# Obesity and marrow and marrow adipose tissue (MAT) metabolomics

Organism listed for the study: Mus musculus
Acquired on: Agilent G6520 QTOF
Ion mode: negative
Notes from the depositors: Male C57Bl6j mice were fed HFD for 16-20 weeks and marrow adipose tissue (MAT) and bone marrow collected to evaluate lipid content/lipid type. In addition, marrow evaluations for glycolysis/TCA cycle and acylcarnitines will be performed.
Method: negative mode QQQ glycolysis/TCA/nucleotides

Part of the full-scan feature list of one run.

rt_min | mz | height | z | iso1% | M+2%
12.49 | 341.037 | 1.5e3 | - | - | -
12.49 | 462.271 | 9.6e2 | - | - | -
12.49 | 275.056 | 7.7e2 | - | - | -
12.51 | 529.288 | 1.5e3 | - | - | -
12.51 | 505.285 | 9.1e2 | - | - | -
12.51 | 276.932 | 7.7e2 | - | - | -
12.53 | 474.244 | 1.1e3 | - | - | -
12.53 | 415.181 | 1.1e3 | - | - | -
12.53 | 132.870 | 9.9e2 | - | - | -
12.54 | 490.278 | 9.7e2 | - | - | -
12.54 | 360.142 | 7.7e2 | - | - | -
12.54 | 514.292 | 7.6e2 | - | - | -
12.56 | 313.910 | 1.2e3 | - | - | -
12.56 | 330.977 | 1.0e3 | - | - | -
12.56 | 276.936 | 7.6e2 | - | - | -
12.57 | 250.981 | 1.6e3 | - | - | -
12.57 | 671.332 | 8.2e2 | - | - | -
12.57 | 699.352 | 7.7e2 | - | - | -
12.57 | 545.291 | 7.4e2 | - | - | -
12.59 | 390.132 | 1.1e3 | - | - | -
12.59 | 663.354 | 1.0e3 | - | - | -
12.59 | 318.065 | 8.7e2 | - | - | -
12.59 | 275.108 | 8.3e2 | - | - | -
12.62 | 490.284 | 1.0e3 | - | - | -
12.62 | 259.923 | 9.1e2 | - | - | -
12.62 | 673.350 | 7.3e2 | - | - | -
12.64 | 257.822 | 9.1e2 | - | - | -
12.66 | 473.267 | 1.1e3 | - | - | -
12.66 | 505.278 | 1.0e3 | - | - | -
12.66 | 445.229 | 9.8e2 | - | - | -
12.66 | 419.210 | 9.6e2 | - | - | -
12.66 | 230.986 | 7.8e2 | - | - | -
12.66 | 291.101 | 7.7e2 | - | - | -
12.69 | 446.241 | 9.4e2 | - | - | -
12.69 | 516.277 | 7.6e2 | - | - | -
12.71 | 474.253 | 1.0e3 | - | - | -
12.71 | 514.282 | 7.8e2 | - | - | -
12.71 | 236.923 | 7.4e2 | - | - | -
12.72 | 488.284 | 1.6e3 | - | - | -
12.74 | 637.347 | 7.8e2 | - | - | -
12.76 | 297.031 | 7.7e2 | - | - | -
12.77 | 338.899 | 1.1e3 | - | - | -
12.77 | 446.237 | 9.0e2 | - | - | -
12.77 | 504.281 | 8.8e2 | - | - | -
12.79 | 403.000 | 1.5e3 | - | - | -
12.79 | 270.903 | 1.2e3 | - | - | -
12.79 | 348.877 | 9.4e2 | - | - | -
12.79 | 499.273 | 9.2e2 | - | - | -
12.79 | 360.143 | 8.7e2 | - | - | -
12.79 | 289.094 | 8.0e2 | - | - | -
12.81 | 527.284 | 1.1e3 | - | - | -
12.81 | 177.040 | 8.0e2 | - | - | -
12.81 | 276.935 | 7.9e2 | - | - | -
12.81 | 491.276 | 7.8e2 | - | - | -
12.82 | 661.374 | 9.6e2 | - | - | -
12.82 | 255.823 | 7.6e2 | - | - | -
12.84 | 306.062 | 7.6e2 | - | - | -
12.86 | 463.271 | 1.4e3 | - | - | -
12.86 | 530.306 | 1.0e3 | - | - | -
12.86 | 332.920 | 8.3e2 | - | - | -
12.87 | 516.280 | 1.1e3 | - | - | -
12.89 | 317.096 | 1.4e3 | - | - | -
12.89 | 699.353 | 7.4e2 | - | - | -
12.91 | 621.324 | 1.6e3 | - | - | -
12.91 | 253.018 | 1.4e3 | - | - | -
12.91 | 119.020 | 1.2e3 | - | - | -
12.91 | 473.262 | 9.9e2 | - | - | -
12.91 | 180.991 | 8.6e2 | - | - | -
12.92 | 488.278 | 1.6e3 | - | - | -
12.92 | 415.184 | 9.1e2 | - | - | -
12.92 | 196.996 | 8.3e2 | - | - | -
12.92 | 328.024 | 7.8e2 | - | - | -
12.96 | 284.273 | 1.2e3 | - | - | -
12.96 | 390.134 | 1.0e3 | - | - | -
12.96 | 445.234 | 9.9e2 | - | - | -
12.96 | 293.893 | 9.3e2 | - | - | -
12.96 | 297.032 | 8.3e2 | - | - | -
12.96 | 514.289 | 8.0e2 | - | - | -
12.96 | 275.107 | 7.6e2 | - | - | -
12.97 | 365.892 | 1.2e3 | - | - | -
12.97 | 444.239 | 1.2e3 | - | - | -
12.97 | 259.925 | 1.0e3 | - | - | -
12.97 | 500.267 | 8.3e2 | - | - | -
12.97 | 622.331 | 7.5e2 | - | - | -
12.99 | 471.260 | 1.1e3 | - | - | -
12.99 | 462.268 | 1.0e3 | - | - | -
13.01 | 348.875 | 1.1e3 | - | - | -
13.01 | 380.982 | 7.6e2 | - | - | -
13.02 | 491.274 | 7.5e2 | - | - | -
13.04 | 586.347 | 7.7e2 | - | - | -
13.07 | 729.367 | 8.0e2 | - | - | -
13.09 | 340.039 | 7.9e2 | - | - | -
13.12 | 697.354 | 1.1e3 | - | - | -
13.12 | 545.294 | 8.4e2 | - | - | -
13.12 | 294.892 | 8.4e2 | - | - | -
13.12 | 337.899 | 8.1e2 | - | - | -
13.12 | 532.309 | 7.4e2 | - | - | -
13.14 | 290.073 | 9.2e2 | - | - | -
13.14 | 325.189 | 8.1e2 | - | - | -
13.14 | 177.041 | 8.0e2 | - | - | -
